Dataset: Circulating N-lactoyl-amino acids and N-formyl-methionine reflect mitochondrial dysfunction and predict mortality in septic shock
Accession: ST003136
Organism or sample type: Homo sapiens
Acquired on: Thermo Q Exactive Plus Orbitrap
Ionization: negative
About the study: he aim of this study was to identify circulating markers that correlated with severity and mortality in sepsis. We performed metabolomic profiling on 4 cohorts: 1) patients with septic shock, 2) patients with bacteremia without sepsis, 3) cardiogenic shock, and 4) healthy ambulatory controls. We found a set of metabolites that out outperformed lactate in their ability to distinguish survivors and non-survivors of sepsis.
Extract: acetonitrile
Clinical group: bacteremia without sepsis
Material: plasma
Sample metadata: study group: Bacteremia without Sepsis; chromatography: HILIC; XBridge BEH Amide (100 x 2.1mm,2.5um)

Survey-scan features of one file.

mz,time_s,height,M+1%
469.227,154,1.3e5,24
182.028,154,1.3e5,-
295.112,154,1.1e5,-
203.129,154,1.0e5,-
174.955,154,9.7e4,-
246.981,154,9.6e4,-
227.067,154,9.3e4,-
157.051,154,9.2e4,-
254.961,154,8.5e4,-
156.955,154,8.1e4,-
102.020,154,7.7e4,-
166.051,154,7.3e4,-
175.098,154,6.3e4,-
213.056,154,6.1e4,-
156.001,154,5.7e4,-
270.943,154,5.4e4,-
286.597,154,5.2e4,-
309.134,154,5.1e4,-
144.067,154,4.5e4,-
108.022,154,4.3e4,-
99.926,154,4.2e4,-
227.093,154,4.1e4,-
395.135,154,4.0e4,-
187.098,154,3.9e4,-
228.932,154,3.7e4,-
136.991,154,3.6e4,-
286.974,154,3.4e4,-
262.955,154,3.3e4,-
192.958,154,3.3e4,-
120.038,154,3.2e4,-
286.917,154,3.1e4,-
256.628,154,3.0e4,-
180.952,154,2.7e4,-
156.005,154,2.7e4,-
130.957,154,2.6e4,-
135.030,154,2.6e4,-
220.887,154,2.5e4,-
195.066,155,6.8e5,10
127.999,155,6.2e5,6
165.056,155,6.1e5,-
277.086,155,4.5e5,10
206.082,155,3.8e5,-
296.617,155,3.8e5,30
76.970,155,3.7e5,-
268.029,155,3.2e5,11
453.180,155,3.1e5,22
209.046,155,2.8e5,16
328.162,155,2.6e5,42
196.994,155,2.5e5,-
192.067,155,2.3e5,-
154.947,155,2.2e5,-
170.082,155,2.2e5,-
289.617,155,1.7e5,38
173.958,155,1.4e5,-
95.980,155,1.4e5,-
100.988,155,1.2e5,-
240.084,155,1.2e5,-
88.004,155,1.1e5,-
232.979,155,1.0e5,-
265.108,155,1.0e5,-
199.098,155,9.8e4,-
96.978,155,9.5e4,-
172.098,155,9.5e4,-
197.093,155,9.2e4,-
202.109,155,9.0e4,-
213.086,155,8.5e4,-
97.030,155,8.0e4,-
188.939,155,7.9e4,-
186.077,155,7.8e4,-
198.966,155,7.6e4,-
319.140,155,7.0e4,-
71.050,155,6.9e4,-
481.175,155,6.8e4,-
200.986,155,6.6e4,-
171.066,155,6.5e4,-
161.082,155,6.5e4,-
199.007,155,6.4e4,-
220.945,155,6.3e4,-
159.066,155,6.1e4,-
489.178,155,6.1e4,-
201.113,155,5.5e4,-
169.087,155,5.4e4,-
283.192,155,5.3e4,-
230.013,155,5.2e4,-
403.140,155,5.2e4,-
223.020,155,5.1e4,-
285.207,155,5.1e4,-
253.108,155,4.8e4,-
187.061,155,4.8e4,-
138.986,155,4.7e4,-
181.087,155,4.6e4,-
512.088,155,4.5e4,-
225.077,155,4.3e4,-
232.925,155,4.1e4,-
184.000,155,3.7e4,-
242.104,155,3.7e4,-
186.114,155,3.5e4,-
367.106,155,3.2e4,-
180.067,155,2.9e4,-
164.035,155,2.9e4,-
198.991,155,2.9e4,-
162.056,155,2.8e4,-
181.051,155,2.7e4,-
218.031,156,7.6e5,-
113.024,156,6.0e5,6
530.310,156,2.3e5,31
399.166,156,2.2e5,23
279.631,156,1.5e5,20
389.092,156,1.1e5,-
106.059,156,9.5e4,-
446.291,156,9.4e4,-
517.283,156,8.9e4,-
596.287,156,8.0e4,-
180.034,156,7.5e4,-
158.950,156,7.3e4,-
265.144,156,7.3e4,-
189.113,156,7.1e4,-
158.046,156,7.1e4,-
552.292,156,6.0e4,-
204.913,156,5.5e4,-
114.056,156,5.0e4,-
120.017,156,4.7e4,-
358.087,156,4.2e4,-
511.218,156,4.2e4,-
546.284,156,3.9e4,-
229.081,156,3.8e4,-
185.046,156,3.7e4,-
775.680,156,3.7e4,-
90.028,156,3.4e4,-
112.079,156,3.3e4,-
657.332,156,3.2e4,-
558.249,156,2.9e4,-
172.062,156,2.8e4,-
492.271,156,2.7e4,-
232.029,157,7.4e5,8
149.028,157,4.2e5,8
470.289,157,2.6e5,32
170.997,157,2.4e5,-
112.004,157,1.5e5,-
71.014,157,1.5e5,-
161.056,157,1.3e5,-
536.266,157,1.1e5,32
115.944,157,7.7e4,-
600.229,157,7.5e4,-
407.281,157,7.4e4,-
513.274,157,6.7e4,-
245.093,157,5.5e4,-
173.082,157,5.2e4,-
305.161,157,4.8e4,-
548.232,157,4.1e4,-
216.034,157,3.9e4,-
185.082,157,3.8e4,-
287.072,157,3.4e4,-
141.056,157,3.3e4,-
471.243,157,3.3e4,-
497.023,157,3.0e4,-
112.015,157,2.9e4,-
325.050,157,2.8e4,-
163.018,157,2.8e4,-
128.010,157,2.8e4,-
241.120,157,2.7e4,-
92.023,159,1.5e5,-
143.035,159,1.4e5,-
281.051,159,5.0e4,-
164.002,159,4.9e4,-
495.026,159,4.4e4,-
208.007,159,3.7e4,-
139.040,159,2.8e4,-
160.025,159,2.7e4,-
118.041,160,3.9e5,-
131.035,160,3.3e5,-
84.009,160,1.7e5,-
484.284,160,1.1e5,42
116.063,160,8.8e4,-
122.976,160,5.4e4,-
297.171,160,4.6e4,-
117.051,160,4.6e4,-
206.968,160,4.5e4,-
186.934,160,4.2e4,-
121.033,160,4.0e4,-
243.082,160,3.9e4,-
214.955,160,3.4e4,-
323.019,160,3.0e4,-
134.036,160,2.9e4,-
213.017,161,6.9e5,9
113.024,161,5.7e5,-
219.037,161,4.2e5,-
136.052,161,1.6e5,-
137.036,161,1.5e5,-
221.034,161,1.4e5,-
190.994,161,1.4e5,-
86.982,161,1.3e5,-
183.061,161,9.1e4,-
558.305,161,8.0e4,32
461.146,161,7.7e4,-
210.044,161,7.3e4,-
194.004,161,6.8e4,-
105.019,161,6.2e4,-
271.077,161,5.3e4,-
167.035,161,5.0e4,-
